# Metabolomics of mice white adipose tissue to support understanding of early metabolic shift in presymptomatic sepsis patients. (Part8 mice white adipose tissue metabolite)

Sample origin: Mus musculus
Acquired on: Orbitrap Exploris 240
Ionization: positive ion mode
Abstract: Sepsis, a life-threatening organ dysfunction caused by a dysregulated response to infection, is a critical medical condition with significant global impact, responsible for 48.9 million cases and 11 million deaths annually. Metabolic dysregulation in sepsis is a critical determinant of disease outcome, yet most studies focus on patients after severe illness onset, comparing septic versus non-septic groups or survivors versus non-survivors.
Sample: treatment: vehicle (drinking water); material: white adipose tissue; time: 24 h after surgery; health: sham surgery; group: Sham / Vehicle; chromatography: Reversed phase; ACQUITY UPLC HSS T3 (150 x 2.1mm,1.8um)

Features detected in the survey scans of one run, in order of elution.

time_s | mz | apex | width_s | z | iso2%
587 | 307.261 | 6.2e4 | 3 | - | -
588 | 406.120 | 2.5e5 | 4 | - | -
588 | 267.194 | 1.6e5 | 9 | - | -
588 | 291.195 | 8.8e4 | 49 | - | -
588 | 244.191 | 8.4e4 | 33 | - | -
588 | 467.875 | 7.3e4 | 13 | - | -
588 | 207.159 | 7.0e4 | 7 | - | -
588 | 448.349 | 6.5e4 | 3 | - | -
589 | 209.190 | 1.7e5 | 14 | - | -
589 | 535.400 | 1.4e5 | 11 | 2 | -
589 | 227.201 | 3.2e5 | 5 | - | -
589 | 129.055 | 1.1e5 | 11 | - | -
589 | 244.227 | 1.0e5 | 17 | - | -
590 | 654.332 | 1.0e5 | 74 | - | -
590 | 281.912 | 8.2e4 | 7 | - | -
590 | 548.452 | 7.5e4 | 9 | - | -
591 | 299.222 | 1.3e5 | 3 | - | -
591 | 240.232 | 1.1e5 | 5 | - | -
591 | 258.214 | 8.9e4 | 83 | - | -
591 | 472.780 | 7.0e4 | 14 | - | -
591 | 284.267 | 6.6e4 | 3 | - | -
591 | 383.141 | 1.7e5 | 3 | - | -
591 | 339.214 | 1.2e5 | 5 | - | -
591 | 144.983 | 7.5e4 | 9 | - | -
591 | 70.073 | 7.2e4 | 11 | - | -
591 | 434.853 | 6.8e4 | 12 | - | -
592 | 214.217 | 2.3e5 | 4 | - | -
592 | 491.309 | 8.4e4 | 17 | - | -
592 | 89.085 | 7.4e4 | 6 | - | -
592 | 225.185 | 7.3e4 | 3 | - | -
592 | 97.101 | 7.0e4 | 12 | - | -
593 | 301.237 | 1.4e5 | 3 | - | -
593 | 387.214 | 1.1e5 | 205 | - | -
593 | 172.170 | 6.8e4 | 7 | - | -
593 | 265.216 | 6.7e4 | 9 | - | -
593 | 193.143 | 6.7e4 | 13 | - | -
593 | 441.298 | 9.6e4 | 18 | - | -
594 | 343.332 | 6.4e5 | 5 | 1 | -
594 | 494.324 | 1.1e5 | 7 | - | -
594 | 420.319 | 7.6e4 | 12 | - | -
594 | 233.190 | 7.0e4 | 3 | - | -
594 | 119.086 | 6.5e4 | 3 | - | -
595 | 289.237 | 1.8e5 | 4 | - | -
595 | 311.220 | 1.3e5 | 6 | - | -
595 | 223.169 | 8.8e4 | 14 | - | -
595 | 355.246 | 8.2e4 | 3 | - | -
595 | 187.133 | 7.5e4 | 11 | - | -
595 | 215.126 | 7.3e4 | 5 | - | -
595 | 315.253 | 6.6e4 | 6 | - | -
595 | 282.204 | 6.5e4 | 12 | - | -
595 | 369.384 | 6.4e4 | 9 | - | -
595 | 571.931 | 1.7e5 | 20 | - | -
595 | 556.442 | 7.6e4 | 7 | - | -
596 | 513.387 | 1.1e5 | 9 | - | -
596 | 518.813 | 7.2e4 | 7 | - | -
596 | 287.149 | 6.5e4 | 11 | - | -
597 | 285.242 | 3.4e5 | 9 | - | -
597 | 412.379 | 2.3e5 | 4 | - | -
597 | 276.290 | 1.7e5 | 4 | - | -
597 | 243.195 | 1.5e5 | 9 | - | -
597 | 356.352 | 1.5e5 | 4 | - | -
597 | 127.112 | 1.4e5 | 8 | - | -
597 | 614.447 | 1.0e5 | 3 | - | -
597 | 513.322 | 9.5e4 | 10 | - | -
597 | 268.227 | 8.6e4 | 12 | - | -
597 | 144.066 | 8.3e4 | 22 | - | -
597 | 315.134 | 8.3e4 | 12 | - | -
597 | 355.287 | 7.7e4 | 11 | - | -
597 | 287.269 | 7.6e4 | 12 | - | -
597 | 295.225 | 7.5e4 | 4 | - | -
597 | 193.970 | 7.2e4 | 10 | - | -
597 | 185.154 | 7.2e4 | 12 | - | -
597 | 526.431 | 6.7e4 | 8 | - | -
597 | 190.988 | 6.6e4 | 11 | - | -
598 | 568.340 | 6.7e5 | 4 | 1 | -
598 | 571.429 | 2.3e5 | 22 | - | -
598 | 87.077 | 2.1e5 | 20 | - | -
598 | 329.211 | 1.9e5 | 4 | - | -
598 | 570.421 | 1.6e5 | 3 | - | -
598 | 455.288 | 9.2e4 | 3 | - | -
598 | 237.221 | 9.1e4 | 6 | - | -
598 | 297.279 | 8.1e4 | 4 | - | -
598 | 103.050 | 6.7e4 | 7 | - | -
598 | 481.817 | 6.1e4 | 3 | - | -
599 | 526.395 | 1.5e5 | 4 | - | -
599 | 557.348 | 1.0e5 | 41 | - | -
599 | 371.101 | 4.2e5 | 4 | 1 | -
599 | 480.157 | 4.1e5 | 4 | 1 | 23
599 | 445.120 | 3.9e5 | 4 | 1 | -
599 | 297.082 | 3.6e5 | 4 | - | -
599 | 223.064 | 2.8e5 | 4 | - | -
599 | 167.055 | 2.0e5 | 3 | - | -
599 | 482.369 | 1.3e5 | 4 | - | -
599 | 313.177 | 7.8e4 | 10 | - | -
599 | 136.990 | 7.0e4 | 5 | - | -
599 | 163.075 | 6.8e4 | 11 | - | -
599 | 106.086 | 6.4e4 | 13 | - | -
600 | 438.342 | 1.0e5 | 3 | - | -
600 | 89.085 | 8.2e4 | 3 | - | -
600 | 289.274 | 7.1e4 | 29 | - | -
